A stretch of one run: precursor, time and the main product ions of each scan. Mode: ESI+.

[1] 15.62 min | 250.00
-----
(55.055 39)
(65.039 44)
(67.054 42)
(79.059 49)
(81.077 51)
(91.059 100)
(95.090 50)
(105.071 33)
(109.101 34)
(115.054 73)
(128.062 51)
(152.062 41)
(165.070 61)
(178.078 37)
-----

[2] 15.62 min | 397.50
-----
(55.055 25)
(59.061 100)
(67.054 25)
(69.070 15)
(79.059 27)
(81.077 27)
(91.059 42)
(93.074 17)
(95.090 20)
(105.071 24)
(109.101 13)
(115.054 13)
(128.062 14)
(333.104 35)
-----

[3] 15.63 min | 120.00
-----
(53.039 9)
(55.055 16)
(59.049 7)
(62.963 8)
(65.039 13)
(67.054 19)
(79.059 17)
(81.077 12)
(91.059 29)
(93.074 7)
(95.053 11)
(98.988 100)
(105.046 8)
(105.071 10)
-----

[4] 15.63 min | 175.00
-----
(65.039 13)
(79.059 8)
(81.077 10)
(89.045 12)
(91.059 16)
(93.074 8)
(95.053 8)
(95.090 10)
(105.071 10)
(115.054 22)
(128.062 17)
(157.089 13)
(172.112 100)
(173.115 13)
-----

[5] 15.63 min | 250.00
-----
(55.055 44)
(65.039 44)
(67.054 45)
(79.059 52)
(81.077 52)
(91.059 100)
(95.090 50)
(105.071 33)
(109.101 37)
(115.054 73)
(128.062 53)
(152.062 42)
(165.070 63)
(178.078 40)
-----

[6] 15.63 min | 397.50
-----
(55.055 23)
(59.061 100)
(67.054 24)
(69.070 14)
(79.059 25)
(81.077 24)
(91.059 40)
(93.074 16)
(95.090 18)
(105.071 24)
(109.101 14)
(119.086 16)
(128.062 13)
(333.104 36)
-----

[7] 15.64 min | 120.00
-----
(53.039 10)
(55.055 17)
(59.049 8)
(62.963 9)
(65.039 15)
(67.054 19)
(79.059 18)
(81.077 14)
(91.059 30)
(93.074 8)
(95.053 10)
(98.988 100)
(105.046 7)
(105.071 10)
-----

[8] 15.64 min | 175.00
-----
(65.039 13)
(79.059 8)
(81.077 11)
(89.045 13)
(91.059 17)
(93.074 9)
(95.053 8)
(95.090 10)
(105.071 12)
(115.054 22)
(128.062 16)
(157.089 12)
(172.112 100)
(173.115 13)
-----

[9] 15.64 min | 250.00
-----
(55.055 43)
(65.039 42)
(67.054 46)
(79.059 50)
(81.077 55)
(91.059 100)
(95.090 54)
(105.071 34)
(109.101 40)
(115.054 73)
(128.062 52)
(152.062 43)
(165.070 58)
(178.078 38)
-----

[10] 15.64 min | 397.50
-----
(55.055 19)
(59.061 100)
(67.054 22)
(69.070 12)
(79.059 24)
(81.077 22)
(91.059 41)
(93.074 15)
(95.090 17)
(105.071 22)
(109.101 15)
(115.054 12)
(119.086 34)
(333.104 35)
-----

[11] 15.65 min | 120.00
-----
(53.039 9)
(55.055 20)
(57.034 8)
(62.963 9)
(65.039 14)
(67.054 21)
(69.070 9)
(79.059 18)
(81.077 13)
(91.059 33)
(93.074 8)
(95.053 10)
(98.988 100)
(105.071 10)
-----

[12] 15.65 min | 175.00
-----
(65.039 14)
(79.059 9)
(81.077 11)
(89.045 12)
(91.059 18)
(93.074 8)
(95.053 8)
(95.090 11)
(105.071 12)
(115.054 23)
(128.062 16)
(157.089 12)
(172.112 100)
(173.116 12)
-----

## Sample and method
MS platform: Q Exactive HF-X
Run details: extract: water (water-soluble organic compounds); run type: standard; material: urban dust reference material
Data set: MCOH LC-Orbitrap HRMS ESI+ WSOC Dataset
Keywords: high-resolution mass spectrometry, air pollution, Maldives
